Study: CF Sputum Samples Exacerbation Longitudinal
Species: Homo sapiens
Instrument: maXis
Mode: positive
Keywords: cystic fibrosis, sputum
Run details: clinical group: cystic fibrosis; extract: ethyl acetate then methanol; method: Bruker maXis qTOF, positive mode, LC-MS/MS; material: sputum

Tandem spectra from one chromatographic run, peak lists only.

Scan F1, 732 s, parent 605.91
129.99 : 23; 158.97 : 23; 200.95 : 100; 226.95 : 51; 265.96 : 49
282.32 : 23; 295.12 : 14; 466.91 : 19; 520.59 : 20; 574.98 : 16

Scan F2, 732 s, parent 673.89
158.97 : 42; 200.95 : 100; 226.95 : 90; 265.97 : 80; 301.23 : 33
336.93 : 52; 362.95 : 30; 435.90 : 28; 590.84 : 32; 648.44 : 30

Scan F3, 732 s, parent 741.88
90.98 : 26; 158.97 : 38; 200.96 : 32; 226.95 : 98; 265.97 : 85
294.95 : 31; 336.93 : 100; 401.93 : 26; 404.91 : 47; 474.24 : 27

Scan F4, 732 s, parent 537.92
129.99 : 41; 158.97 : 72; 197.97 : 47; 197.98 : 26; 200.95 : 100
235.14 : 26; 265.99 : 28; 282.31 : 30; 298.92 : 30; 366.89 : 28

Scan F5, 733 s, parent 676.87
158.96 : 38; 200.96 : 34; 226.96 : 71; 265.97 : 76; 270.98 : 30
298.97 : 23; 336.93 : 100; 362.93 : 21; 404.92 : 38; 473.92 : 27

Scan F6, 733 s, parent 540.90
129.99 : 38; 135.01 : 29; 158.97 : 38; 162.94 : 21; 173.02 : 19
200.95 : 100; 226.95 : 99; 283.32 : 20; 293.93 : 22; 538.60 : 33

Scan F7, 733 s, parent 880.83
217.10 : 38; 226.96 : 100; 270.99 : 25; 430.92 : 62; 469.92 : 59
605.90 : 26; 608.88 : 34; 676.87 : 40; 812.83 : 26; 880.79 : 25

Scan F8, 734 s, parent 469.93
115.07 : 21; 128.96 : 20; 129.99 : 100; 158.97 : 18; 200.96 : 22
226.95 : 18; 261.14 : 19; 265.96 : 20; 266.99 : 22; 337.26 : 18

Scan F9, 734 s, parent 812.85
150.13 : 100; 151.14 : 22; 226.95 : 41; 294.94 : 15; 336.93 : 19
343.41 : 16; 362.93 : 16; 430.92 : 15; 472.90 : 18; 540.90 : 24

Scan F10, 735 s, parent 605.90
135.00 : 24; 197.98 : 40; 200.95 : 100; 226.96 : 32; 264.99 : 22
265.97 : 44; 282.32 : 47; 336.93 : 29; 338.98 : 26; 454.50 : 23

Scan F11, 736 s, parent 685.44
135.00 : 23; 158.96 : 32; 179.07 : 19; 200.95 : 20; 226.96 : 43
265.96 : 30; 278.96 : 21; 336.93 : 33; 666.83 : 19; 685.44 : 100

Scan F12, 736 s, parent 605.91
129.99 : 28; 158.96 : 31; 184.02 : 18; 200.95 : 100; 226.95 : 62
265.96 : 52; 282.32 : 35; 398.88 : 27; 520.59 : 24; 538.60 : 19

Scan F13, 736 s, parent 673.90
197.97 : 39; 200.96 : 54; 226.95 : 100; 265.96 : 93; 266.97 : 35
336.93 : 78; 362.93 : 41; 401.94 : 32; 404.92 : 47; 434.90 : 36

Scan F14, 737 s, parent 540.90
135.00 : 52; 200.95 : 100; 226.95 : 32; 230.93 : 31; 282.32 : 47
286.31 : 59; 385.16 : 37; 412.84 : 32; 480.81 : 31; 538.60 : 65

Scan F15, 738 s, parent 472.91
129.99 : 37; 133.00 : 32; 135.01 : 100; 136.01 : 28; 200.96 : 59
201.11 : 31; 301.15 : 27; 355.21 : 32; 380.88 : 33; 403.26 : 37

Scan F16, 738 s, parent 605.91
129.99 : 19; 197.98 : 20; 200.95 : 100; 226.95 : 64; 265.96 : 59
270.36 : 15; 282.32 : 37; 336.94 : 38; 441.27 : 15; 603.42 : 16

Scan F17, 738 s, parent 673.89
129.99 : 33; 158.97 : 22; 200.95 : 45; 226.95 : 60; 265.97 : 100
268.95 : 27; 336.93 : 45; 381.12 : 19; 498.91 : 20; 515.89 : 20

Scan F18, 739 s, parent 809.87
150.13 : 100; 151.13 : 30; 158.97 : 26; 200.97 : 19; 226.95 : 83
265.97 : 35; 336.93 : 26; 472.91 : 22; 608.89 : 20; 747.51 : 20

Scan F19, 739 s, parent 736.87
226.95 : 100; 265.96 : 28; 270.98 : 28; 309.99 : 36; 362.93 : 58
378.27 : 35; 566.91 : 41; 625.29 : 32; 625.87 : 29; 731.83 : 29

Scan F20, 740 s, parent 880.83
226.95 : 100; 265.97 : 60; 294.94 : 45; 362.93 : 41; 540.90 : 48
605.91 : 47; 608.88 : 98; 673.90 : 58; 676.88 : 44; 810.61 : 37

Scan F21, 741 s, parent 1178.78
197.98 : 50; 226.95 : 100; 430.93 : 44; 570.88 : 54; 634.89 : 59
770.87 : 73; 906.86 : 58; 970.71 : 44; 974.83 : 46; 1107.84 : 45

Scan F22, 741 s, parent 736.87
226.95 : 100; 242.94 : 35; 265.96 : 50; 270.97 : 33; 336.93 : 55
381.30 : 40; 398.95 : 36; 430.92 : 90; 499.91 : 33; 566.90 : 53

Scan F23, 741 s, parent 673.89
197.97 : 13; 200.95 : 69; 226.95 : 30; 251.09 : 12; 265.97 : 100
294.94 : 15; 334.98 : 13; 437.19 : 13; 670.61 : 25; 671.62 : 20

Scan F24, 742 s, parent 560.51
137.01 : 21; 158.97 : 25; 175.14 : 18; 216.92 : 28; 218.93 : 36
226.96 : 29; 288.13 : 17; 323.87 : 20; 356.17 : 17; 560.51 : 100

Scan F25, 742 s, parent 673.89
106.95 : 20; 129.99 : 36; 158.96 : 21; 159.97 : 20; 200.95 : 100
226.96 : 22; 265.96 : 62; 336.93 : 48; 670.61 : 21; 671.62 : 32

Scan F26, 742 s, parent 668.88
226.96 : 100; 265.96 : 62; 295.95 : 40; 301.21 : 35; 362.93 : 45
363.93 : 35; 401.93 : 40; 430.92 : 45; 566.89 : 36; 638.85 : 50

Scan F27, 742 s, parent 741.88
158.97 : 32; 197.98 : 24; 226.95 : 79; 265.96 : 100; 336.93 : 79
362.93 : 46; 362.96 : 31; 401.94 : 35; 404.91 : 32; 472.91 : 29

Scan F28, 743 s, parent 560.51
200.95 : 22; 216.93 : 22; 222.92 : 23; 226.95 : 30; 270.99 : 22
282.28 : 24; 285.94 : 21; 366.91 : 31; 525.37 : 24; 560.51 : 100

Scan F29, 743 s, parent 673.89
158.96 : 28; 197.98 : 26; 200.95 : 85; 226.95 : 66; 265.97 : 100
266.96 : 21; 336.93 : 73; 404.92 : 26; 537.30 : 22; 670.61 : 31

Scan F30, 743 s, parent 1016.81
226.95 : 59; 227.96 : 26; 294.95 : 34; 350.96 : 30; 430.92 : 46
472.93 : 37; 582.86 : 28; 607.90 : 54; 676.87 : 100; 744.86 : 35

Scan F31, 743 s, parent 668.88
150.13 : 45; 158.97 : 47; 200.95 : 69; 226.95 : 100; 362.93 : 65
391.91 : 41; 430.92 : 86; 462.88 : 44; 465.24 : 40; 634.89 : 92

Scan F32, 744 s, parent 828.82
158.96 : 41; 226.95 : 100; 311.93 : 27; 335.21 : 33; 362.94 : 46
379.92 : 27; 411.96 : 26; 420.89 : 83; 655.45 : 28; 828.66 : 36

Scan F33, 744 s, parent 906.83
158.97 : 22; 226.95 : 80; 227.95 : 16; 283.02 : 10; 294.95 : 17
362.93 : 64; 430.92 : 100; 498.90 : 52; 566.89 : 40; 634.90 : 23

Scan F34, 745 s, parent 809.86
150.13 : 100; 208.00 : 21; 226.95 : 42; 265.97 : 32; 336.93 : 23
404.93 : 31; 430.92 : 15; 469.93 : 15; 540.90 : 16; 751.57 : 17

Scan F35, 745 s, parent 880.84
158.97 : 52; 226.95 : 100; 362.93 : 41; 431.93 : 29; 469.94 : 48
474.95 : 40; 605.90 : 41; 608.89 : 67; 744.86 : 30; 769.87 : 30

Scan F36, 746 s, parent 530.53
140.14 : 24; 148.93 : 26; 158.97 : 61; 226.96 : 100; 329.12 : 22
393.31 : 28; 496.34 : 29; 496.85 : 22; 530.42 : 22; 530.54 : 24

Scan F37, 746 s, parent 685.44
158.97 : 24; 191.12 : 17; 200.95 : 21; 206.90 : 18; 238.95 : 17
262.08 : 17; 294.94 : 25; 366.91 : 34; 625.80 : 19; 685.44 : 100

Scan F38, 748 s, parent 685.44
151.14 : 26; 158.97 : 23; 226.95 : 100; 294.93 : 26; 298.92 : 21
344.14 : 20; 423.89 : 22; 425.88 : 21; 560.84 : 22; 685.45 : 76

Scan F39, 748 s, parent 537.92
129.99 : 21; 158.97 : 46; 197.98 : 41; 200.95 : 100; 226.96 : 37
265.97 : 70; 282.32 : 21; 354.88 : 24; 366.41 : 20; 535.34 : 31

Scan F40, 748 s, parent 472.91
107.97 : 36; 123.08 : 27; 131.03 : 28; 132.99 : 59; 135.00 : 100
136.01 : 27; 198.98 : 28; 200.95 : 83; 226.96 : 28; 471.33 : 39

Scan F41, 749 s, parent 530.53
90.98 : 40; 106.95 : 36; 107.97 : 35; 200.95 : 79; 226.95 : 68
389.35 : 32; 497.34 : 36; 530.29 : 34; 530.34 : 39; 530.53 : 100

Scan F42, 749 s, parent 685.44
133.09 : 19; 150.13 : 15; 189.05 : 17; 216.92 : 17; 226.95 : 53
242.93 : 16; 253.11 : 15; 298.92 : 16; 362.94 : 19; 685.44 : 100

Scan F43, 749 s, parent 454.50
125.02 : 15; 198.23 : 14; 226.25 : 14; 254.29 : 34; 255.29 : 16
300.92 : 13; 301.14 : 16; 362.86 : 13; 436.49 : 19; 454.50 : 100

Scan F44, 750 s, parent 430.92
90.98 : 13; 137.06 : 7; 140.05 : 7; 158.97 : 100; 181.12 : 6
212.61 : 8; 226.95 : 28; 311.30 : 7; 429.28 : 7; 429.32 : 10

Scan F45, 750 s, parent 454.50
172.12 : 13; 185.00 : 17; 200.95 : 14; 226.26 : 23; 230.25 : 14
249.07 : 14; 254.29 : 26; 282.32 : 18; 296.35 : 14; 454.50 : 100

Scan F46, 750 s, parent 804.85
200.96 : 68; 226.95 : 100; 227.96 : 65; 362.93 : 51; 396.92 : 72
430.92 : 45; 446.88 : 40; 472.90 : 42; 498.90 : 41; 671.63 : 75

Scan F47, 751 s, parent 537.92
129.99 : 93; 136.05 : 24; 197.98 : 45; 200.96 : 100; 201.95 : 32
221.97 : 21; 226.95 : 40; 230.94 : 23; 265.96 : 68; 409.18 : 22

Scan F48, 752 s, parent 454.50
140.96 : 14; 158.97 : 16; 198.22 : 22; 214.25 : 16; 226.25 : 23
255.29 : 16; 413.27 : 22; 436.50 : 31; 437.50 : 28; 454.50 : 100

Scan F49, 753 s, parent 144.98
103.96 : 94; 105.95 : 52; 121.97 : 100; 123.96 : 84; 131.96 : 60
132.92 : 12; 132.96 : 32; 133.95 : 28; 133.96 : 24; 134.11 : 13

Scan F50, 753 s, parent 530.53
133.00 : 11; 158.97 : 20; 192.92 : 11; 226.95 : 21; 244.90 : 14
270.94 : 12; 329.24 : 11; 395.16 : 13; 403.28 : 11; 530.53 : 100

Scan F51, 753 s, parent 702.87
105.60 : 3; 129.99 : 4; 158.96 : 13; 226.95 : 100; 294.95 : 16
362.93 : 26; 363.94 : 5; 430.92 : 10; 498.91 : 5; 699.65 : 4

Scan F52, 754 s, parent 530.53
120.99 : 10; 135.01 : 17; 158.96 : 29; 159.96 : 12; 200.96 : 32
226.95 : 59; 237.11 : 11; 294.94 : 11; 488.51 : 14; 530.53 : 100

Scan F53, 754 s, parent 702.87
158.96 : 7; 181.09 : 4; 200.95 : 4; 226.95 : 100; 227.96 : 5
265.97 : 5; 294.94 : 10; 295.94 : 4; 362.93 : 25; 430.92 : 8

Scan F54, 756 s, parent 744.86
226.95 : 73; 265.97 : 42; 336.93 : 99; 362.93 : 100; 404.91 : 73
430.91 : 43; 472.91 : 82; 474.94 : 56; 540.90 : 47; 608.88 : 48

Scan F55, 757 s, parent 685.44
178.16 : 24; 226.96 : 54; 228.96 : 23; 265.97 : 29; 299.92 : 29
483.13 : 25; 619.59 : 23; 683.44 : 33; 685.45 : 100; 685.60 : 24

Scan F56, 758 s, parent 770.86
158.96 : 15; 226.95 : 100; 227.96 : 7; 294.94 : 19; 362.93 : 44
363.93 : 8; 430.92 : 15; 431.92 : 11; 498.91 : 14; 566.90 : 6

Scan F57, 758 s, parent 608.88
200.95 : 75; 226.95 : 60; 265.97 : 20; 270.99 : 46; 336.93 : 100
338.97 : 29; 362.94 : 32; 404.92 : 39; 540.90 : 20; 554.87 : 19

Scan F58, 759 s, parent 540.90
200.96 : 100; 226.96 : 32; 265.97 : 41; 270.98 : 28; 336.93 : 43
362.92 : 21; 432.92 : 21; 511.22 : 22; 538.61 : 40; 541.13 : 21

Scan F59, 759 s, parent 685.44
135.00 : 23; 141.96 : 23; 151.14 : 24; 158.96 : 43; 197.98 : 23
226.95 : 88; 366.93 : 23; 448.31 : 25; 683.54 : 24; 685.44 : 100

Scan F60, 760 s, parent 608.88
135.00 : 28; 158.97 : 29; 200.96 : 100; 226.96 : 32; 265.96 : 24
270.98 : 25; 282.32 : 35; 336.94 : 32; 361.28 : 15; 520.59 : 21

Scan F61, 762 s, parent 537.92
129.99 : 56; 158.96 : 44; 159.97 : 28; 162.94 : 25; 200.96 : 100
226.96 : 50; 227.95 : 23; 237.11 : 23; 254.28 : 37; 265.97 : 26

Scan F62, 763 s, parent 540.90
158.97 : 30; 197.98 : 29; 200.95 : 100; 226.96 : 47; 265.96 : 42
266.97 : 28; 270.98 : 58; 298.93 : 22; 336.93 : 38; 538.60 : 36

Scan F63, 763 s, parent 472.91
129.98 : 35; 132.98 : 100; 135.01 : 70; 150.14 : 77; 199.12 : 38
200.95 : 66; 239.19 : 40; 265.97 : 38; 412.84 : 35; 471.37 : 45

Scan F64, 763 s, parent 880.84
158.97 : 36; 212.05 : 39; 226.96 : 100; 362.93 : 63; 431.46 : 36
538.92 : 37; 608.90 : 45; 610.92 : 49; 678.88 : 40; 810.61 : 52

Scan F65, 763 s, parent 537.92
129.99 : 54; 135.00 : 19; 163.11 : 19; 167.01 : 17; 200.95 : 100
226.95 : 17; 251.46 : 21; 254.28 : 18; 282.32 : 48; 282.35 : 19

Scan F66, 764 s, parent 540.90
197.98 : 13; 200.95 : 100; 226.96 : 28; 262.94 : 13; 265.96 : 24
271.02 : 15; 286.30 : 13; 493.56 : 13; 538.59 : 32; 540.86 : 13

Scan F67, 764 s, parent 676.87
130.00 : 18; 158.97 : 21; 176.97 : 21; 200.95 : 100; 226.95 : 55
265.96 : 25; 270.98 : 41; 336.93 : 47; 502.88 : 28; 541.89 : 20

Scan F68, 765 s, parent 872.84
226.96 : 100; 294.95 : 31; 296.96 : 28; 352.90 : 31; 514.88 : 35
668.00 : 28; 688.96 : 28; 741.03 : 29; 741.10 : 29; 830.82 : 32

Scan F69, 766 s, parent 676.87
200.95 : 47; 265.96 : 63; 270.98 : 36; 336.93 : 100; 381.30 : 30
404.92 : 47; 430.92 : 31; 469.93 : 29; 472.91 : 27; 540.89 : 34

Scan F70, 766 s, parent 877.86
158.96 : 31; 226.95 : 100; 265.96 : 30; 404.92 : 32; 430.92 : 68
469.93 : 46; 472.91 : 54; 540.89 : 28; 605.90 : 23; 807.59 : 25

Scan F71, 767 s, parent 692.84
135.00 : 29; 158.96 : 25; 200.96 : 24; 216.92 : 34; 226.96 : 100
352.91 : 26; 354.90 : 26; 366.92 : 31; 430.92 : 22; 690.79 : 23

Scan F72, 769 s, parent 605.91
129.99 : 21; 174.97 : 21; 197.98 : 24; 200.95 : 100; 226.96 : 47
265.96 : 53; 268.95 : 26; 282.32 : 40; 520.58 : 16; 564.44 : 16

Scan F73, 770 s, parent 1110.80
200.95 : 32; 226.95 : 100; 430.91 : 60; 498.90 : 34; 634.87 : 38
702.88 : 86; 770.87 : 45; 771.86 : 42; 838.86 : 39; 873.37 : 35

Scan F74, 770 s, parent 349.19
129.99 : 20; 211.04 : 23; 230.20 : 7; 261.13 : 13; 277.17 : 15
320.12 : 3; 336.18 : 12; 349.19 : 100

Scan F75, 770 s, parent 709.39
158.96 : 66; 226.95 : 100; 362.93 : 29; 368.88 : 44; 371.24 : 32
430.92 : 39; 466.03 : 33; 583.93 : 31; 707.15 : 32; 709.38 : 59

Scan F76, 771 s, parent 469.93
90.98 : 100; 106.95 : 43; 129.99 : 77; 158.97 : 44; 197.98 : 47
198.99 : 64; 200.95 : 87; 226.95 : 46; 315.19 : 56; 469.79 : 51

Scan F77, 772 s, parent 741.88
158.97 : 72; 200.95 : 80; 226.95 : 100; 265.97 : 45; 294.95 : 33
336.93 : 56; 362.93 : 43; 385.15 : 40; 401.93 : 56; 404.92 : 75

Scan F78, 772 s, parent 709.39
135.00 : 38; 158.97 : 70; 226.95 : 100; 227.96 : 35; 238.97 : 35
242.95 : 39; 243.94 : 46; 366.98 : 44; 643.53 : 37; 709.39 : 77

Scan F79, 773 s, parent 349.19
150.13 : 22; 200.15 : 22; 205.03 : 19; 217.05 : 27; 226.04 : 25
304.12 : 23; 311.16 : 26; 336.18 : 25; 347.30 : 32; 349.19 : 100

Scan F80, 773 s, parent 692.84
90.98 : 22; 216.93 : 34; 226.95 : 100; 227.96 : 23; 266.97 : 22
294.94 : 23; 298.92 : 21; 336.92 : 23; 362.93 : 31; 430.92 : 29

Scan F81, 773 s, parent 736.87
158.97 : 86; 174.94 : 43; 185.08 : 36; 226.95 : 100; 335.20 : 33
362.93 : 49; 382.32 : 33; 404.93 : 38; 430.92 : 34; 634.90 : 31

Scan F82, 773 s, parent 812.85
150.13 : 100; 158.97 : 16; 226.95 : 37; 294.95 : 15; 336.93 : 14
469.92 : 16; 472.92 : 25; 474.95 : 14; 540.91 : 21; 810.63 : 14

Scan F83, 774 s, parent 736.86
158.97 : 42; 226.95 : 100; 294.95 : 22; 325.92 : 20; 353.26 : 22
378.28 : 23; 383.22 : 23; 448.95 : 21; 538.65 : 20; 634.87 : 22

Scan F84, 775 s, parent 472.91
129.99 : 99; 132.99 : 60; 135.00 : 55; 137.06 : 69; 158.97 : 95
200.96 : 100; 226.95 : 58; 256.08 : 59; 265.97 : 58; 318.83 : 55

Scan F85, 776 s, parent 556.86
129.99 : 34; 200.95 : 53; 216.93 : 100; 218.92 : 28; 226.95 : 90
227.03 : 32; 273.17 : 28; 287.97 : 29; 298.93 : 41; 556.82 : 27

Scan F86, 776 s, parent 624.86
158.97 : 35; 200.95 : 30; 226.95 : 100; 254.29 : 17; 265.27 : 28
282.31 : 17; 362.93 : 23; 444.88 : 18; 542.89 : 20; 622.04 : 22

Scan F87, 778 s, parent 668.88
226.95 : 100; 242.93 : 33; 294.95 : 48; 328.89 : 61; 362.93 : 58
395.00 : 31; 430.93 : 37; 447.92 : 37; 498.90 : 38; 567.88 : 32

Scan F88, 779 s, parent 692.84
158.96 : 23; 216.93 : 46; 218.93 : 23; 226.95 : 100; 352.91 : 20
362.95 : 32; 488.89 : 16; 502.89 : 27; 612.89 : 17; 690.79 : 22

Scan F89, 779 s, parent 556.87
158.96 : 52; 200.96 : 62; 216.93 : 100; 218.92 : 27; 226.95 : 82
230.93 : 38; 308.91 : 27; 353.09 : 24; 434.88 : 24; 554.89 : 28

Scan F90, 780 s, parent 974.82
158.96 : 57; 226.95 : 45; 362.93 : 25; 430.92 : 100; 431.93 : 17
498.91 : 37; 566.89 : 53; 634.88 : 43; 702.87 : 39; 822.78 : 17

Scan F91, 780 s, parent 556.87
150.97 : 31; 158.97 : 40; 197.98 : 35; 200.96 : 100; 201.95 : 32
216.92 : 81; 226.95 : 85; 230.93 : 51; 293.21 : 44; 337.94 : 36

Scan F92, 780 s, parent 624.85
158.96 : 52; 200.96 : 36; 216.93 : 24; 226.95 : 100; 227.95 : 21
228.96 : 21; 265.96 : 22; 336.92 : 20; 366.91 : 28; 621.42 : 25

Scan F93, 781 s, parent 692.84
158.97 : 57; 200.95 : 33; 216.92 : 48; 226.95 : 100; 270.98 : 26
349.91 : 22; 352.90 : 36; 354.90 : 25; 362.94 : 30; 462.86 : 24

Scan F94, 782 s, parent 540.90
129.99 : 14; 132.97 : 10; 197.92 : 10; 197.97 : 14; 200.96 : 100
226.95 : 20; 270.98 : 16; 284.33 : 10; 420.91 : 10; 540.86 : 10

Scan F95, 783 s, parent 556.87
130.00 : 29; 158.97 : 82; 159.97 : 38; 200.95 : 59; 216.93 : 100
218.92 : 33; 226.96 : 86; 230.93 : 31; 298.92 : 43; 554.37 : 48

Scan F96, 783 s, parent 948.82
158.96 : 73; 226.96 : 100; 242.94 : 42; 430.92 : 54; 540.89 : 58
676.86 : 52; 746.85 : 42; 843.29 : 44; 845.75 : 44; 846.79 : 45

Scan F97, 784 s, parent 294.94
90.98 : 56; 148.93 : 44; 158.97 : 100; 158.99 : 51; 159.96 : 31
162.99 : 39; 293.18 : 12

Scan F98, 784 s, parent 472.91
116.05 : 21; 130.99 : 25; 135.00 : 100; 136.01 : 24; 158.97 : 23
200.95 : 67; 200.98 : 24; 201.96 : 23; 265.15 : 22; 473.30 : 38

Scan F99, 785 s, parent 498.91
90.98 : 8; 158.97 : 98; 163.94 : 5; 226.95 : 100; 227.95 : 11
230.93 : 5; 298.94 : 6; 338.86 : 5; 366.91 : 8; 496.59 : 5

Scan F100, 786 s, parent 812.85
150.13 : 57; 158.97 : 34; 208.00 : 38; 226.95 : 86; 362.92 : 30
404.92 : 31; 472.91 : 31; 540.90 : 100; 608.89 : 33; 676.87 : 26

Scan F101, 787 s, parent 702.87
158.97 : 15; 226.95 : 100; 227.96 : 3; 294.94 : 9; 339.29 : 3
362.93 : 23; 363.93 : 2; 430.92 : 15; 570.89 : 2

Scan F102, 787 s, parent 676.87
129.99 : 7; 158.96 : 18; 200.95 : 100; 226.95 : 43; 268.94 : 8
336.93 : 70; 337.94 : 8; 362.93 : 7; 404.92 : 11; 430.92 : 7

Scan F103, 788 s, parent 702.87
158.97 : 9; 226.95 : 100; 227.96 : 4; 294.94 : 11; 336.94 : 2
362.93 : 29; 430.92 : 12; 431.93 : 3; 498.91 : 3

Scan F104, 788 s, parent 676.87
158.97 : 11; 200.95 : 100; 226.95 : 30; 268.94 : 12; 336.93 : 41
337.94 : 8; 378.91 : 7; 404.92 : 14; 430.92 : 10; 472.91 : 8

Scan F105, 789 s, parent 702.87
158.97 : 14; 226.95 : 100; 227.96 : 6; 294.94 : 12; 362.93 : 23
430.92 : 12; 498.90 : 4

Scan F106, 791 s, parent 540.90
90.98 : 5; 158.96 : 17; 163.11 : 5; 200.95 : 100; 201.96 : 10
226.96 : 20; 239.97 : 5; 242.93 : 7; 259.11 : 5; 310.94 : 8

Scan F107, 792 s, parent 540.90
158.96 : 11; 199.99 : 5; 200.95 : 100; 226.95 : 19; 270.98 : 6
310.93 : 6; 336.94 : 7; 338.88 : 7; 356.90 : 6; 360.83 : 6

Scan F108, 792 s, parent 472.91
135.01 : 34; 158.97 : 74; 200.95 : 100; 203.10 : 26; 226.95 : 70
240.91 : 24; 241.93 : 27; 266.89 : 27; 292.91 : 30; 399.89 : 24

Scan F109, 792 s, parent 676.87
158.97 : 32; 200.96 : 100; 226.95 : 41; 268.94 : 19; 288.93 : 15
336.93 : 42; 338.94 : 14; 360.89 : 20; 398.90 : 16; 404.92 : 13

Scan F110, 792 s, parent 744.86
158.97 : 52; 184.08 : 77; 200.96 : 62; 226.96 : 89; 306.92 : 33
336.93 : 100; 404.93 : 64; 449.21 : 31; 461.25 : 30; 472.91 : 68

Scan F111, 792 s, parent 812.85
184.08 : 38; 226.96 : 100; 362.93 : 53; 472.93 : 41; 540.90 : 29
608.89 : 29; 751.54 : 32; 809.59 : 64; 810.61 : 91; 812.61 : 77

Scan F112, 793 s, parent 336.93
135.00 : 100; 158.96 : 49; 166.55 : 47; 206.91 : 47; 216.96 : 60
224.91 : 45; 260.88 : 38; 264.87 : 48; 322.36 : 39; 337.19 : 42

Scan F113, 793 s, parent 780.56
158.97 : 23; 200.95 : 24; 226.96 : 99; 242.93 : 26; 362.92 : 18
508.88 : 33; 698.78 : 22; 714.73 : 19; 778.57 : 28; 780.56 : 100

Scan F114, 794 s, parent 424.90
135.12 : 29; 184.07 : 27; 214.92 : 48; 220.94 : 100; 232.93 : 57
293.85 : 28; 339.24 : 36; 341.25 : 37; 354.90 : 40; 401.77 : 29

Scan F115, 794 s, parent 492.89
220.94 : 100; 222.94 : 22; 276.95 : 17; 288.92 : 31; 300.17 : 16
335.32 : 16; 379.86 : 16; 392.89 : 15; 410.86 : 17; 430.84 : 17

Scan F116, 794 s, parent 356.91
160.95 : 48; 164.92 : 38; 174.90 : 39; 188.51 : 43; 188.92 : 41
250.94 : 100; 281.93 : 45; 295.91 : 43; 343.84 : 40; 355.21 : 65

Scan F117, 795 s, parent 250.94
96.94 : 54; 114.92 : 89; 140.92 : 80; 148.42 : 65; 152.96 : 55
158.93 : 86; 173.93 : 62; 188.92 : 100; 191.95 : 89; 202.46 : 56

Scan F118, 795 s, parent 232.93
112.93 : 50; 114.92 : 32; 116.94 : 49; 130.94 : 31; 140.92 : 90
158.93 : 100; 173.97 : 24; 179.98 : 25; 194.95 : 39; 202.94 : 24
